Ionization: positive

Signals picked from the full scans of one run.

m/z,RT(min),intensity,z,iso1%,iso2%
539.300,3.10,1.5e4,3,105,-
167.548,3.10,4.8e3,-,-,-
442.756,3.11,5.9e3,2,71,-
497.212,3.11,2.3e4,3,74,-
745.318,3.11,5.7e3,2,73,-
509.859,3.11,5.2e3,3,85,-
484.562,3.11,5.2e3,3,78,-
273.951,3.11,4.8e3,-,-,-
451.219,3.12,8.7e3,-,-,-
552.305,3.12,7.0e3,2,46,-
218.151,3.12,5.1e3,-,-,-
422.554,3.12,1.2e4,3,72,-
536.056,3.12,9.5e3,-,-,-
535.807,3.12,9.1e3,2,64,-
633.322,3.12,8.0e3,2,57,-
231.904,3.12,5.6e3,-,-,-
714.401,3.12,5.6e3,-,-,-
326.824,3.12,4.9e3,3,64,-
675.627,3.12,4.5e3,3,91,-
489.730,3.12,4.4e3,2,69,-
513.813,3.13,5.4e3,2,56,-
655.889,3.13,4.6e3,2,73,-
435.200,3.13,4.6e3,3,74,-
692.874,3.14,5.4e3,-,-,-
913.424,3.14,5.3e3,-,-,-
913.226,3.14,4.6e3,-,-,-
913.632,3.14,4.4e3,-,-,-
273.166,3.14,1.4e4,-,-,-
229.139,3.15,1.4e4,1,13,-
217.104,3.15,8.2e3,-,-,-
716.378,3.15,4.7e3,-,-,-
239.088,3.16,2.8e4,1,11,-
260.185,3.16,1.1e4,-,-,-
572.831,3.16,7.1e3,1,27,-
358.711,3.16,1.6e4,2,38,-
204.105,3.17,2.1e4,1,12,-
187.076,3.17,5.4e3,-,-,-
273.955,3.17,4.8e3,-,-,-
521.806,3.19,9.8e3,2,65,-
239.966,3.19,8.0e3,-,-,-
477.303,3.19,4.4e3,2,55,-
177.949,3.19,4.7e3,-,-,-
273.951,3.20,4.5e3,-,-,-
126.989,3.20,4.8e3,-,-,-
188.069,3.21,4.5e3,-,-,-
430.243,3.21,2.6e4,1,21,-
503.786,3.21,1.0e4,-,-,-
503.538,3.21,9.8e3,2,67,-
619.344,3.22,8.0e3,-,-,-
218.151,3.22,5.3e3,-,-,-
185.022,3.22,4.8e3,-,-,-
689.903,3.23,6.6e3,-,-,-
431.707,3.24,1.0e4,2,53,-
231.907,3.24,5.7e3,-,-,-
645.345,3.25,6.3e3,2,81,-
645.338,3.25,5.6e3,2,91,-
411.005,3.25,4.6e3,-,-,-
232.169,3.25,4.6e3,-,-,-
622.348,3.26,2.7e4,2,66,-
347.088,3.26,1.7e4,1,18,-
339.047,3.26,1.6e4,-,-,-
633.338,3.26,1.3e4,2,58,-
427.882,3.26,1.3e4,3,69,-
450.038,3.26,1.3e4,1,19,-
215.048,3.26,1.1e4,-,-,-
641.322,3.26,1.1e4,-,-,-
472.021,3.26,6.5e3,1,26,-
259.199,3.26,2.4e4,-,-,-
347.084,3.26,1.8e4,1,18,-
553.783,3.28,7.9e3,2,44,-
553.527,3.28,6.8e3,2,86,-
236.999,3.28,5.7e3,-,-,-
255.942,3.28,1.3e4,-,-,-
177.952,3.28,5.0e3,-,-,-
626.948,3.28,4.7e3,-,-,-
203.063,3.30,1.0e4,-,-,-
299.108,3.30,3.1e4,1,11,-
90.525,3.30,4.5e3,-,-,-
635.323,3.31,4.4e3,-,-,-
285.131,3.32,1.7e4,-,-,-
712.371,3.32,7.4e3,-,-,-
666.856,3.32,6.4e3,2,65,-
766.704,3.32,2.4e4,-,-,-
766.858,3.32,2.0e4,-,-,-
712.152,3.32,1.7e4,-,-,-
906.098,3.32,1.2e4,-,-,-
767.010,3.32,1.1e4,-,-,-
906.284,3.32,8.0e3,-,-,-
849.964,3.32,7.7e3,-,-,-
869.818,3.32,7.6e3,-,-,-
870.015,3.32,7.5e3,-,-,-
869.616,3.32,6.5e3,1,31,-
870.217,3.32,5.7e3,-,-,-
996.817,3.32,5.1e3,-,-,-
744.868,3.32,4.5e3,-,-,-
939.851,3.33,3.2e4,-,-,-
940.185,3.33,2.3e4,-,-,-
185.114,3.33,2.2e4,-,-,-
939.633,3.33,1.9e4,3,179,-
846.571,3.33,9.6e3,-,-,-
725.013,3.33,8.7e3,-,-,-
996.612,3.33,8.7e3,-,-,-
848.262,3.33,7.4e3,-,-,-
944.065,3.33,7.3e3,-,-,-
724.849,3.33,6.1e3,3,119,-
848.372,3.33,6.0e3,-,-,-
247.083,3.33,5.6e3,-,-,-
943.956,3.33,5.6e3,3,117,-
852.066,3.33,4.3e3,-,-,-
939.742,3.33,2.7e4,3,104,-
846.473,3.33,1.7e4,-,-,-
769.699,3.33,1.4e4,-,-,-
772.697,3.33,1.0e4,-,-,-
849.764,3.33,9.5e3,-,-,-
996.508,3.33,8.8e3,-,-,-
772.881,3.33,7.4e3,-,-,-
664.881,3.33,6.6e3,-,-,-
996.715,3.33,6.4e3,-,-,-
944.182,3.33,6.4e3,-,-,-
713.952,3.33,5.4e3,-,-,-
767.165,3.33,4.8e3,-,-,-
651.289,3.34,1.7e4,-,-,-
712.224,3.34,1.3e4,-,-,-
771.154,3.34,6.7e3,-,-,-
771.335,3.34,5.3e3,-,-,-
708.475,3.34,4.8e3,-,-,-
713.837,3.34,4.5e3,3,86,-
858.613,3.34,1.4e4,-,-,-
858.209,3.34,1.3e4,1,21,-
715.347,3.34,1.2e4,3,110,-
858.813,3.34,9.4e3,-,-,-
715.178,3.34,5.6e3,-,-,-
866.000,3.34,5.5e3,-,-,-
866.196,3.34,4.6e3,-,-,-
858.412,3.35,1.7e4,-,-,-
715.510,3.35,1.4e4,-,-,-
715.847,3.35,8.4e3,-,-,-
858.012,3.35,6.4e3,1,82,-
240.150,3.35,2.1e4,-,-,-
694.504,3.35,4.5e3,-,-,-
536.281,3.36,1.4e4,2,57,-
832.802,3.36,1.3e4,-,-,-
832.605,3.36,1.1e4,-,-,-
833.001,3.36,1.1e4,-,-,-
694.172,3.36,8.4e3,-,-,-
833.204,3.36,8.0e3,-,-,-
725.323,3.36,5.6e3,-,-,-
724.652,3.36,5.0e3,1,54,-
236.999,3.36,5.2e3,-,-,-
940.518,3.36,4.8e3,-,-,-
594.549,3.37,1.1e4,-,-,-
481.440,3.37,8.2e3,2,32,-
642.250,3.37,5.9e3,-,-,-
942.395,3.37,3.4e4,2,76,-
641.249,3.37,1.8e4,3,92,-
481.190,3.37,8.6e3,2,60,-
628.600,3.37,7.7e3,3,90,-
594.299,3.37,6.9e3,2,108,-
998.815,3.38,7.6e3,-,-,-
998.942,3.38,5.4e3,-,-,-
727.166,3.39,4.5e3,-,-,-
881.399,3.39,1.6e4,-,-,-
830.357,3.39,1.0e4,-,-,-
922.622,3.39,5.8e3,-,-,-
922.397,3.39,5.1e3,3,85,-
997.499,3.39,5.1e3,-,-,-
881.446,3.40,1.2e4,-,-,-
167.548,3.40,4.7e3,-,-,-
933.297,3.41,1.7e4,-,-,-
991.632,3.41,1.4e4,-,-,-
425.184,3.41,9.4e3,-,-,-
834.794,3.41,6.8e3,-,-,-
997.379,3.41,4.6e3,-,-,-
991.381,3.41,3.4e4,-,-,-
933.062,3.41,3.2e4,-,-,-
655.341,3.41,8.6e3,1,51,-
834.952,3.41,6.6e3,-,-,-
922.508,3.41,5.2e3,-,-,-
388.191,3.42,6.9e3,2,52,-
759.037,3.42,4.5e3,-,-,-
203.063,3.43,1.4e4,-,-,-
805.388,3.43,2.0e4,-,-,-
805.189,3.43,1.8e4,1,20,-
805.588,3.43,1.7e4,-,-,-
805.787,3.43,1.4e4,-,-,-
804.985,3.44,7.4e3,-,-,-
873.952,3.44,5.8e3,2,103,-
231.904,3.45,5.6e3,-,-,-
615.700,3.46,6.7e3,-,-,-
615.907,3.46,5.9e3,-,-,-
835.001,3.47,7.7e3,-,-,-
351.168,3.47,6.4e3,-,-,-
724.853,3.47,4.9e3,3,70,-
723.804,3.47,4.5e3,-,-,-
869.826,3.47,4.5e3,-,-,-
869.628,3.47,4.4e3,-,-,-
229.139,3.48,5.6e3,-,-,-
775.433,3.48,4.7e3,-,-,-
304.246,3.48,8.7e3,-,-,-
834.419,3.48,6.3e3,-,-,-
